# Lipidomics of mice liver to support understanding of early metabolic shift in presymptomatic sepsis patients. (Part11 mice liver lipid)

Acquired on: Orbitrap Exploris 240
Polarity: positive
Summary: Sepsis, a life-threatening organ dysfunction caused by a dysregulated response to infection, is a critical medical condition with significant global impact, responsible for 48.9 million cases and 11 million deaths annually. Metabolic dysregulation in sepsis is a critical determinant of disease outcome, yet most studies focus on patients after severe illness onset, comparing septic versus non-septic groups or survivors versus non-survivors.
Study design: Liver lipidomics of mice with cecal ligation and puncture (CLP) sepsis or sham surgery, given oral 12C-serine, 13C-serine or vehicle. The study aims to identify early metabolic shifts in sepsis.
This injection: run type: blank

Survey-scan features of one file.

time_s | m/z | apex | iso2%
41 | 713.422 | 1.1e6 | 11
41 | 228.196 | 3.9e5 | -
41 | 357.215 | 3.4e5 | -
43 | 393.286 | 3.9e6 | -
44 | 449.349 | 7.5e6 | -
44 | 376.259 | 3.2e6 | -
44 | 477.380 | 6.1e5 | -
44 | 627.385 | 3.4e5 | -
45 | 415.211 | 1.4e8 | 4
45 | 488.301 | 1.0e8 | 6
45 | 460.269 | 5.9e7 | 5
45 | 432.238 | 4.5e7 | 5
45 | 474.285 | 1.4e7 | 7
45 | 281.138 | 4.0e6 | -
45 | 453.167 | 2.8e6 | -
45 | 502.316 | 2.2e6 | -
45 | 437.193 | 2.0e6 | -
45 | 736.354 | 2.0e6 | 23
45 | 295.118 | 1.7e6 | -
45 | 397.201 | 1.6e6 | -
45 | 846.443 | 1.4e6 | -
45 | 516.332 | 1.3e6 | -
45 | 514.297 | 1.2e6 | -
45 | 473.264 | 8.9e5 | -
45 | 446.254 | 8.0e5 | -
45 | 486.266 | 7.6e5 | -
45 | 724.966 | 5.1e5 | -
45 | 735.357 | 4.9e5 | -
45 | 483.249 | 4.0e5 | -
45 | 500.301 | 3.9e5 | -
45 | 489.328 | 3.5e5 | -
45 | 227.451 | 3.3e5 | -
45 | 458.254 | 4.8e6 | -
45 | 202.078 | 4.7e6 | -
45 | 223.064 | 1.9e6 | -
45 | 325.027 | 1.4e6 | -
45 | 203.086 | 1.2e6 | -
45 | 498.804 | 8.6e5 | -
45 | 513.301 | 4.3e5 | -
45 | 483.647 | 3.8e5 | -
